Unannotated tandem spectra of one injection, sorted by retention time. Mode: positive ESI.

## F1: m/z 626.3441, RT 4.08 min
89.0591 : 1
133.0857 : 4
144.0773 : 2
166.0894 : 2
177.1114 : 2
188.1009 : 1
478.9920 : 2
540.0015 : 2
541.0044 : 4
542.0081 : 1
559.0142 : 1
622.0265 : 2
623.0272 : 33
623.3359 : 6
623.8353 : 4
624.0281 : 8
624.3355 : 2
626.3442 : 100

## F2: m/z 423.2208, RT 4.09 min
89.0591 : 15
133.0869 : 21
147.0372 : 12
152.0575 : 17
163.0323 : 10
174.0743 : 12
189.0428 : 13
196.0874 : 9
207.0515 : 20
218.0986 : 15
233.0702 : 31
240.1117 : 22
249.1185 : 14
251.0816 : 34
277.0946 : 36
321.1170 : 10
365.1484 : 9
423.2195 : 100

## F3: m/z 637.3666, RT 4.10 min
89.0596 : 44
102.0676 : 7
124.0801 : 10
133.0853 : 100
134.0874 : 5
144.0761 : 40
146.0905 : 4
155.0979 : 4
166.0900 : 25
175.0944 : 6
177.1121 : 55
178.1161 : 4
188.1023 : 13
210.1175 : 6
221.1374 : 18
524.2827 : 5
634.3381 : 6
634.8333 : 5

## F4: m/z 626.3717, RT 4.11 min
80.0537 : 2
89.0593 : 10
102.0681 : 5
124.0796 : 5
133.0852 : 19
146.0938 : 2
155.0974 : 4
177.1114 : 7
393.9697 : 2
476.9923 : 2
478.9936 : 3
541.0029 : 10
542.0074 : 3
559.0145 : 5
622.0204 : 6
623.0276 : 100
623.3340 : 3
624.0286 : 25

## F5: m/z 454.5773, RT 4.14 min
89.0619 : 10
133.0843 : 15
144.0748 : 12
166.0903 : 11
177.1111 : 17
189.0432 : 11
196.0835 : 12
207.0548 : 16
218.0968 : 9
233.0702 : 17
240.1198 : 9
251.0789 : 24
262.1223 : 9
277.0947 : 25
321.1264 : 8
365.1508 : 12
438.2292 : 12
452.9050 : 100

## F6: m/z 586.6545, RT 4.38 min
89.0595 : 15
102.0673 : 5
124.0806 : 7
133.0857 : 28
144.0761 : 14
146.0933 : 4
166.0892 : 8
177.1115 : 14
188.1028 : 6
221.1372 : 5
393.2062 : 3
437.2353 : 2
481.2594 : 3
525.2828 : 3
569.3092 : 3
584.6476 : 28
584.9842 : 24
586.6542 : 100

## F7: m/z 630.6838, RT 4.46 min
73.0270 : 7
87.0416 : 8
89.0575 : 65
102.0650 : 26
124.0772 : 25
133.0822 : 100
134.0862 : 7
144.0735 : 43
146.0900 : 20
166.0864 : 20
177.1076 : 58
188.0981 : 11
221.1349 : 13
393.1993 : 8
437.2231 : 10
613.3194 : 7
628.6590 : 28
628.9948 : 31

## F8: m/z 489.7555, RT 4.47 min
89.0576 : 62
102.0645 : 21
124.0774 : 25
133.0824 : 100
144.0730 : 28
152.0549 : 22
161.0592 : 17
166.0846 : 20
174.0666 : 21
177.1079 : 51
196.0807 : 17
218.0928 : 19
233.0627 : 18
251.0745 : 24
277.0882 : 23
437.2263 : 16
488.2486 : 22
489.7567 : 31

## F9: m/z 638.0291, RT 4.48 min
58.0411 : 6
73.0266 : 10
80.0521 : 10
87.0415 : 12
89.0572 : 60
102.0645 : 35
111.0694 : 5
117.0877 : 5
124.0770 : 33
133.0818 : 100
134.0845 : 5
144.0725 : 10
146.0896 : 17
155.0951 : 12
166.0847 : 10
177.1068 : 36
199.1184 : 5
221.1315 : 7

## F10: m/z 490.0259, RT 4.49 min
73.0269 : 29
80.0511 : 22
87.0414 : 13
89.0570 : 78
102.0645 : 36
124.0763 : 44
133.0817 : 100
139.0473 : 11
144.0688 : 10
146.0891 : 15
152.0555 : 16
166.0844 : 10
174.0648 : 12
177.1065 : 38
196.0790 : 21
218.0941 : 9
481.2397 : 11
488.2492 : 10

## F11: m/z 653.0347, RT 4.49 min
73.0259 : 9
80.0516 : 14
87.0419 : 10
89.0569 : 52
102.0641 : 34
111.0686 : 6
124.0768 : 34
131.0656 : 5
133.0812 : 100
134.0842 : 8
144.0728 : 16
146.0893 : 17
155.0938 : 15
166.0842 : 9
175.0882 : 6
177.1068 : 50
188.0981 : 6
221.1314 : 8

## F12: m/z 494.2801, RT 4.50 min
73.0288 : 25
80.0520 : 31
87.0406 : 18
89.0564 : 100
102.0634 : 37
124.0776 : 25
133.0817 : 87
139.0460 : 11
144.0698 : 15
146.0902 : 15
152.0558 : 14
166.0836 : 12
177.1065 : 51
196.0788 : 15
277.0865 : 12
393.1936 : 14
437.2189 : 18
481.2472 : 18

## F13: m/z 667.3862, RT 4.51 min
73.0267 : 7
80.0533 : 12
87.0426 : 8
89.0579 : 48
102.0653 : 31
111.0703 : 5
124.0783 : 33
131.0674 : 6
133.0832 : 100
134.0876 : 6
144.0742 : 13
146.0905 : 22
155.0965 : 21
166.0878 : 10
168.1039 : 6
177.1088 : 44
188.0999 : 6
221.1337 : 11

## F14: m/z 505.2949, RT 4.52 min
58.0418 : 14
73.0270 : 25
80.0527 : 14
87.0420 : 15
89.0578 : 80
102.0658 : 50
124.0760 : 28
133.0829 : 100
144.0733 : 27
146.0887 : 17
166.0860 : 19
174.0688 : 15
177.1091 : 55
221.1309 : 14
277.0863 : 13
349.1761 : 24
393.1998 : 17
437.2265 : 16

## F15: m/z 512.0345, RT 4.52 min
58.0411 : 9
73.0274 : 26
80.0528 : 16
87.0419 : 13
89.0578 : 79
102.0656 : 32
124.0772 : 31
133.0831 : 100
144.0736 : 11
146.0898 : 8
152.0569 : 9
155.0966 : 10
166.0855 : 11
174.0688 : 15
177.1092 : 35
233.0644 : 8
277.0909 : 10
510.2628 : 13

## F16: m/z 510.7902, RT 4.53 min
58.0417 : 14
73.0270 : 25
80.0535 : 18
87.0432 : 10
89.0578 : 78
102.0657 : 46
111.0702 : 6
124.0781 : 34
131.0681 : 7
133.0828 : 100
144.0732 : 12
146.0895 : 13
166.0870 : 7
177.1078 : 30
188.0992 : 6
196.0833 : 7
221.1320 : 9
251.0747 : 6

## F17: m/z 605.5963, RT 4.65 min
73.0274 : 13
80.0541 : 9
87.0427 : 11
89.0582 : 56
102.0658 : 29
124.0786 : 39
133.0836 : 100
144.0744 : 30
146.0909 : 19
155.0969 : 10
166.0869 : 25
177.1089 : 52
188.0990 : 11
221.1344 : 15
437.2267 : 9
481.2525 : 10
525.2778 : 8
569.3013 : 9

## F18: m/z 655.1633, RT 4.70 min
73.0315 : 8
80.0579 : 10
87.0477 : 9
89.0633 : 46
102.0717 : 29
124.0856 : 34
133.0911 : 100
144.0826 : 22
146.0997 : 22
155.1052 : 11
166.0973 : 16
168.1139 : 8
177.1191 : 50
188.1111 : 9
210.1253 : 6
221.1472 : 12
653.3864 : 8
653.6369 : 11

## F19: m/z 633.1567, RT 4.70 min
58.0459 : 6
73.0317 : 13
80.0580 : 18
87.0477 : 8
89.0634 : 51
102.0717 : 40
111.0772 : 5
124.0853 : 38
131.0739 : 7
133.0910 : 100
134.0933 : 5
144.0823 : 10
146.0996 : 22
155.1052 : 13
166.0966 : 11
177.1194 : 48
221.1458 : 10
631.6223 : 9

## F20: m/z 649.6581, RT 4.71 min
73.0315 : 9
80.0584 : 10
87.0475 : 10
89.0634 : 54
102.0719 : 29
124.0858 : 36
133.0912 : 100
144.0827 : 31
146.0996 : 22
155.1045 : 9
166.0968 : 22
168.1143 : 7
177.1194 : 51
188.1111 : 13
210.1251 : 7
221.1465 : 14
481.2779 : 7
613.3605 : 7

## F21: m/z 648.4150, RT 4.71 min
73.0315 : 14
80.0573 : 11
89.0633 : 55
102.0716 : 32
124.0850 : 38
133.0910 : 100
134.0942 : 8
144.0829 : 37
146.0999 : 27
166.0970 : 22
168.1129 : 10
177.1193 : 54
188.1110 : 11
210.1250 : 9
221.1476 : 17
481.2794 : 7
569.3361 : 7
613.3649 : 7

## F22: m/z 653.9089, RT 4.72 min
73.0316 : 12
80.0577 : 15
87.0480 : 11
89.0633 : 55
102.0719 : 37
124.0854 : 43
131.0753 : 7
133.0908 : 100
134.0952 : 6
144.0829 : 9
146.0995 : 22
155.1054 : 12
166.0968 : 8
168.1138 : 6
175.1009 : 6
177.1195 : 39
188.1114 : 5
221.1471 : 9

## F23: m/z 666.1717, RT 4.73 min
58.0448 : 5
73.0313 : 15
80.0574 : 14
87.0467 : 11
89.0625 : 57
102.0710 : 37
111.0764 : 5
124.0847 : 41
133.0901 : 100
134.0943 : 7
144.0821 : 12
146.0985 : 21
155.1042 : 13
166.0959 : 7
168.1121 : 6
177.1178 : 43
188.1087 : 5
221.1448 : 11

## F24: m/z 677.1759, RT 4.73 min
73.0309 : 10
80.0573 : 13
87.0473 : 11
89.0626 : 48
102.0709 : 27
124.0848 : 37
131.0736 : 6
133.0902 : 100
134.0930 : 6
144.0821 : 14
146.0987 : 21
155.1043 : 13
166.0951 : 9
168.1121 : 7
175.1005 : 5
177.1179 : 44
188.1093 : 7
221.1453 : 9

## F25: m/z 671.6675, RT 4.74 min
73.0310 : 11
80.0569 : 11
87.0470 : 13
89.0630 : 47
102.0712 : 31
124.0844 : 34
131.0742 : 7
133.0901 : 100
134.0939 : 7
144.0814 : 32
146.0989 : 24
155.1040 : 12
166.0958 : 19
168.1129 : 8
177.1177 : 53
188.1108 : 13
221.1455 : 16
437.2482 : 7

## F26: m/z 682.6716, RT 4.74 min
73.0313 : 12
80.0573 : 14
87.0472 : 9
89.0627 : 50
102.0709 : 31
124.0848 : 38
133.0903 : 100
144.0817 : 26
146.0992 : 27
155.1043 : 11
166.0959 : 16
168.1115 : 9
177.1176 : 46
188.1093 : 11
210.1238 : 7
221.1460 : 13
525.3030 : 6
569.3322 : 6

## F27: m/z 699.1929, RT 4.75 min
73.0311 : 13
80.0574 : 14
87.0473 : 11
89.0628 : 53
102.0709 : 33
117.0947 : 5
124.0849 : 40
131.0736 : 7
133.0903 : 100
134.0936 : 6
144.0818 : 11
146.0991 : 23
155.1040 : 15
166.0960 : 8
168.1127 : 7
177.1181 : 47
188.1101 : 6
221.1461 : 11

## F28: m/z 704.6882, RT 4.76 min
73.0313 : 9
80.0578 : 13
87.0470 : 11
89.0628 : 56
102.0709 : 33
124.0848 : 41
133.0903 : 100
134.0925 : 7
144.0816 : 26
146.0987 : 26
155.1046 : 15
166.0959 : 18
168.1127 : 10
175.1000 : 7
177.1180 : 49
188.1096 : 13
210.1237 : 8
221.1463 : 14

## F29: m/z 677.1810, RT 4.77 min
58.0447 : 6
73.0315 : 11
80.0575 : 20
87.0469 : 13
89.0628 : 43
102.0709 : 43
117.0944 : 7
124.0848 : 47
131.0731 : 6
133.0903 : 100
134.0935 : 7
144.0815 : 12
146.0985 : 25
155.1043 : 19
166.0963 : 9
168.1127 : 8
177.1183 : 46
221.1469 : 13

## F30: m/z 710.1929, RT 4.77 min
73.0312 : 9
80.0577 : 11
87.0473 : 9
89.0627 : 48
102.0711 : 31
124.0847 : 37
131.0741 : 6
133.0902 : 100
134.0937 : 6
144.0822 : 11
146.0985 : 21
155.1044 : 16
166.0959 : 5
168.1125 : 8
175.1021 : 5
177.1182 : 45
199.1324 : 5
221.1451 : 11

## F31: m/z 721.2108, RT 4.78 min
73.0315 : 10
80.0577 : 12
87.0474 : 11
89.0632 : 48
102.0715 : 31
117.0956 : 5
124.0854 : 42
131.0750 : 5
133.0909 : 100
134.0942 : 7
144.0822 : 10
146.0993 : 23
155.1051 : 15
166.0955 : 7
168.1131 : 8
175.1013 : 5
177.1190 : 45
221.1465 : 10

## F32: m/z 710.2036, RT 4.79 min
58.0454 : 5
73.0318 : 10
80.0582 : 12
87.0475 : 12
89.0631 : 51
102.0717 : 35
113.0633 : 4
124.0856 : 42
131.0760 : 6
133.0907 : 100
134.0942 : 7
144.0831 : 8
146.0987 : 27
155.1048 : 19
166.0961 : 5
168.1132 : 9
177.1190 : 49
221.1469 : 10

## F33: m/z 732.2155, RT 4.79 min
73.0314 : 11
80.0577 : 10
87.0476 : 11
89.0633 : 45
102.0714 : 31
124.0854 : 41
131.0737 : 6
133.0909 : 100
134.0944 : 7
144.0821 : 10
146.0992 : 25
155.1047 : 17
166.0962 : 8
168.1138 : 9
175.1019 : 6
177.1188 : 48
199.1338 : 5
221.1463 : 13

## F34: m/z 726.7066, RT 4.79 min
73.0310 : 11
80.0580 : 10
87.0473 : 15
89.0634 : 54
102.0714 : 30
124.0854 : 41
131.0742 : 6
133.0909 : 100
134.0940 : 8
144.0823 : 20
146.0990 : 24
155.1057 : 12
166.0961 : 13
168.1133 : 8
175.1007 : 6
177.1192 : 52
188.1104 : 11
221.1464 : 12

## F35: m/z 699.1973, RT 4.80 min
73.0317 : 13
80.0572 : 16
87.0481 : 11
89.0630 : 50
102.0718 : 41
124.0848 : 41
131.0744 : 10
133.0908 : 100
134.0950 : 6
144.0826 : 6
146.1001 : 26
155.1054 : 19
166.0969 : 6
168.1127 : 9
175.0995 : 6
177.1194 : 44
188.1082 : 6
221.1461 : 14

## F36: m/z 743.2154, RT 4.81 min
73.0302 : 9
80.0568 : 10
87.0464 : 11
89.0622 : 47
102.0705 : 35
117.0930 : 5
124.0837 : 41
131.0730 : 7
133.0891 : 100
134.0927 : 7
144.0802 : 9
146.0977 : 26
155.1033 : 16
166.0945 : 5
168.1121 : 8
175.1000 : 6
177.1164 : 48
221.1440 : 11

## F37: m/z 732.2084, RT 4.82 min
58.0446 : 5
73.0305 : 11
80.0567 : 13
87.0468 : 10
89.0618 : 43
102.0703 : 34
117.0941 : 5
124.0837 : 45
131.0722 : 8
133.0892 : 100
134.0921 : 7
144.0802 : 5
146.0977 : 28
155.1032 : 16
168.1110 : 10
177.1165 : 49
188.1075 : 5
221.1441 : 10

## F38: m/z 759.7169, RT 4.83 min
73.0304 : 10
80.0565 : 13
87.0461 : 12
89.0621 : 46
102.0701 : 33
117.0931 : 7
124.0836 : 43
131.0731 : 6
133.0893 : 100
144.0805 : 15
146.0970 : 27
155.1035 : 11
166.0946 : 15
168.1111 : 9
175.0999 : 6
177.1165 : 46
188.1067 : 7
221.1447 : 12

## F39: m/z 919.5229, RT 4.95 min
80.0524 : 6
87.0416 : 11
89.0570 : 39
102.0647 : 24
117.0879 : 7
124.0771 : 32
131.0659 : 7
133.0822 : 100
134.0858 : 7
144.0732 : 10
146.0896 : 26
155.0946 : 14
166.0862 : 8
168.1025 : 10
175.0911 : 8
177.1073 : 54
199.1196 : 7
221.1319 : 15

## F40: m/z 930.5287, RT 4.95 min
80.0524 : 7
87.0416 : 10
89.0571 : 37
102.0646 : 26
117.0870 : 8
124.0773 : 37
131.0661 : 7
133.0819 : 100
144.0728 : 13
146.0899 : 28
155.0942 : 17
166.0854 : 11
168.1020 : 11
175.0912 : 9
177.1068 : 58
188.0976 : 7
199.1203 : 8
221.1314 : 15

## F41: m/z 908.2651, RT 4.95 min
80.0530 : 6
87.0415 : 11
89.0570 : 36
102.0646 : 22
117.0870 : 7
124.0767 : 33
131.0657 : 8
133.0822 : 100
144.0717 : 11
146.0896 : 27
155.0952 : 14
166.0852 : 9
168.1021 : 9
175.0899 : 9
177.1070 : 49
188.0975 : 7
199.1212 : 6
221.1324 : 19

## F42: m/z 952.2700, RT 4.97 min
80.0502 : 6
87.0397 : 10
89.0555 : 43
102.0620 : 20
124.0740 : 31
131.0639 : 10
133.0791 : 100
134.0820 : 7
144.0696 : 13
146.0862 : 27
155.0915 : 13
166.0818 : 15
168.0981 : 11
175.0862 : 9
177.1034 : 53
188.0937 : 6
210.1055 : 6
221.1261 : 17

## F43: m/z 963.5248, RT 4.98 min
87.0398 : 10
89.0557 : 38
102.0622 : 21
117.0843 : 8
124.0746 : 32
131.0630 : 8
133.0789 : 100
134.0818 : 7
144.0692 : 15
146.0861 : 22
155.0914 : 14
166.0820 : 16
168.0981 : 10
175.0869 : 9
177.1029 : 60
188.0939 : 12
210.1064 : 8
221.1271 : 19

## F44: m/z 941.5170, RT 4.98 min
87.0401 : 11
89.0556 : 36
102.0622 : 23
117.0857 : 8
124.0739 : 34
131.0639 : 6
133.0787 : 100
134.0831 : 7
144.0702 : 18
146.0861 : 30
155.0908 : 8
166.0813 : 13
168.0985 : 11
175.0860 : 9
177.1030 : 52
188.0940 : 9
210.1060 : 6
221.1256 : 14

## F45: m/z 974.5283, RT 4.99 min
87.0395 : 12
89.0550 : 34
102.0630 : 18
117.0848 : 8
124.0746 : 26
131.0636 : 9
133.0789 : 100
144.0693 : 15
146.0858 : 21
155.0915 : 11
166.0818 : 16
168.0983 : 10
175.0867 : 9
177.1036 : 53
188.0941 : 13
190.1106 : 7
210.1054 : 10
221.1272 : 16

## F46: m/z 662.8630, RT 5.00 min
58.0400 : 7
73.0252 : 19
80.0504 : 17
87.0398 : 15
89.0554 : 62
102.0626 : 42
111.0682 : 5
124.0745 : 45
131.0629 : 7
133.0791 : 100
134.0825 : 6
144.0698 : 10
146.0866 : 27
155.0917 : 12
166.0818 : 7
168.0989 : 9
177.1033 : 45
221.1279 : 10

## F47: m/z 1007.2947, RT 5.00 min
89.0549 : 40
102.0625 : 22
117.0850 : 11
124.0746 : 27
133.0790 : 100
144.0703 : 17
146.0862 : 18
155.0920 : 13
166.0827 : 19
168.0989 : 15
175.0871 : 13
177.1032 : 62
188.0935 : 12
210.1072 : 12
221.1261 : 20
232.1187 : 12
254.1296 : 9
1005.7729 : 10

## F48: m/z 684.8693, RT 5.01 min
58.0401 : 6
73.0249 : 13
80.0506 : 14
87.0397 : 12
89.0554 : 50
102.0626 : 39
124.0746 : 47
131.0627 : 6
133.0792 : 100
134.0828 : 7
144.0699 : 15
146.0866 : 30
155.0913 : 13
166.0821 : 11
168.0986 : 9
177.1035 : 50
188.0944 : 6
221.1277 : 11

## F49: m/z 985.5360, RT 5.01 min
87.0395 : 12
89.0552 : 41
102.0639 : 14
124.0747 : 30
131.0635 : 15
133.0789 : 100
144.0694 : 25
146.0856 : 19
155.0922 : 13
166.0832 : 17
168.0985 : 12
175.0849 : 10
177.1033 : 60
188.0941 : 23
221.1263 : 17
232.1190 : 9
983.7643 : 9
984.0142 : 9

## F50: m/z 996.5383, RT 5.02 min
87.0402 : 8
89.0550 : 35
102.0619 : 18
117.0837 : 9
124.0747 : 21
131.0641 : 9
133.0795 : 100
144.0701 : 17
146.0866 : 19
155.0916 : 17
166.0810 : 21
175.0871 : 9
177.1029 : 54
188.0934 : 23
210.1047 : 11
221.1276 : 19
232.1184 : 13
995.0150 : 11

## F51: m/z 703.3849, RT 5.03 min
73.0256 : 17
80.0516 : 13
87.0409 : 14
89.0561 : 59
102.0634 : 39
117.0861 : 6
124.0753 : 49
131.0639 : 6
133.0802 : 100
134.0835 : 6
144.0709 : 19
146.0875 : 28
155.0930 : 8
166.0831 : 14
168.1013 : 9
177.1050 : 50
188.0958 : 8
221.1280 : 11

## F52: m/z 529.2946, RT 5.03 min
58.0406 : 12
73.0250 : 39
80.0522 : 27
87.0401 : 15
89.0560 : 75
102.0643 : 48
124.0752 : 43
133.0802 : 100
144.0699 : 12
146.0865 : 21
155.0943 : 8
161.0582 : 11
174.0661 : 14
177.1036 : 40
218.0893 : 9
221.1272 : 12
437.2217 : 9
525.2587 : 9

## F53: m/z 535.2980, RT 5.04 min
73.0259 : 31
80.0514 : 23
87.0409 : 16
89.0561 : 80
102.0632 : 44
124.0761 : 53
133.0800 : 100
137.0562 : 12
139.0452 : 15
146.0875 : 20
147.0309 : 10
152.0523 : 13
166.0839 : 10
174.0652 : 23
177.1056 : 37
196.0787 : 14
221.1285 : 11
251.0704 : 10

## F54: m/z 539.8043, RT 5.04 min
58.0403 : 12
73.0258 : 43
80.0511 : 32
87.0407 : 19
89.0563 : 75
102.0633 : 54
124.0755 : 49
133.0800 : 100
137.0588 : 8
139.0451 : 14
144.0713 : 12
146.0865 : 20
155.0925 : 8
161.0573 : 9
174.0645 : 16
177.1040 : 42
196.0794 : 9
221.1308 : 11

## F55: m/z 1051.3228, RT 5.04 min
89.0555 : 45
117.0876 : 13
124.0755 : 20
131.0645 : 13
133.0798 : 100
144.0704 : 31
146.0873 : 19
155.0941 : 13
157.0779 : 12
166.0843 : 15
168.1001 : 12
177.1039 : 58
188.0956 : 26
210.1074 : 12
221.1278 : 19
232.1205 : 11
254.1300 : 13
1049.8057 : 16

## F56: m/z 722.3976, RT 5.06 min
73.0264 : 9
80.0523 : 13
87.0415 : 11
89.0571 : 46
102.0645 : 29
124.0765 : 38
133.0813 : 100
144.0723 : 26
146.0889 : 23
155.0940 : 11
166.0847 : 27
168.1015 : 11
175.0895 : 8
177.1067 : 51
188.0960 : 16
210.1087 : 12
221.1318 : 15
232.1232 : 10

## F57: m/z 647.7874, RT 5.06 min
73.0262 : 14
80.0521 : 15
87.0408 : 12
89.0569 : 50
102.0644 : 33
124.0768 : 36
133.0815 : 100
144.0722 : 20
146.0894 : 26
155.0944 : 8
166.0850 : 15
168.1021 : 10
177.1063 : 47
188.0969 : 13
210.1097 : 7
221.1308 : 12
481.2437 : 6
569.2938 : 7

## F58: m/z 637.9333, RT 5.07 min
73.0268 : 13
80.0520 : 17
87.0416 : 12
89.0570 : 52
102.0642 : 40
124.0768 : 50
131.0655 : 7
133.0813 : 100
134.0847 : 6
144.0723 : 21
146.0893 : 25
155.0939 : 11
166.0846 : 16
168.1015 : 8
177.1058 : 52
188.0977 : 10
221.1310 : 10
232.1217 : 7

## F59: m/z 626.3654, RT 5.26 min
89.0597 : 6
102.0668 : 5
115.0738 : 4
124.0801 : 6
133.0847 : 14
144.0753 : 3
146.0919 : 4
166.0880 : 5
177.1104 : 6
393.9685 : 2
394.9692 : 2
476.9872 : 3
478.9862 : 2
541.0015 : 10
559.0142 : 5
622.0190 : 5
623.0241 : 100
624.0245 : 27

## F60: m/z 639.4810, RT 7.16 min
321.2068 : 14
322.2020 : 2
339.2192 : 80
340.2229 : 11
357.2288 : 100
358.2305 : 26
359.2329 : 4
375.2385 : 45
376.2441 : 10
639.4844 : 28

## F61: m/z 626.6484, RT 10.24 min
190.9028 : 6
353.9440 : 2
393.9721 : 3
413.9755 : 3
414.9780 : 5
456.9903 : 4
476.9971 : 3
477.9910 : 5
478.9914 : 5
479.9882 : 3
540.0028 : 5
541.0084 : 14
542.0067 : 7
559.0159 : 7
622.0346 : 4
623.0308 : 100
624.0331 : 68
625.0373 : 9

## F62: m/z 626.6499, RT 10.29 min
190.9041 : 3
289.9403 : 3
331.9536 : 3
333.9489 : 3
393.9722 : 3
394.9740 : 3
415.9754 : 3
476.9953 : 5
477.9916 : 5
478.9932 : 7
540.0029 : 4
541.0065 : 15
542.0121 : 9
559.0157 : 6
622.0247 : 6
623.0306 : 100
624.0333 : 94
625.0374 : 10

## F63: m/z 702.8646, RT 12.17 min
158.9653 : 26
226.9518 : 100
294.9373 : 9
362.9276 : 14
430.9115 : 8
660.5684 : 12
660.7727 : 18
660.9738 : 10
661.1686 : 8
678.1910 : 7
678.3793 : 20
678.5788 : 12
679.2179 : 8
686.9844 : 11
687.1907 : 21
687.3884 : 22
687.5878 : 14
687.7910 : 7

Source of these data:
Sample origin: Homo sapiens
Instrument: impact
Run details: treatment: surgery (ileocolonic resection or colectomy); clinical group: Crohn's disease; material: feces
Study: SEED Grants - IBD Fecal
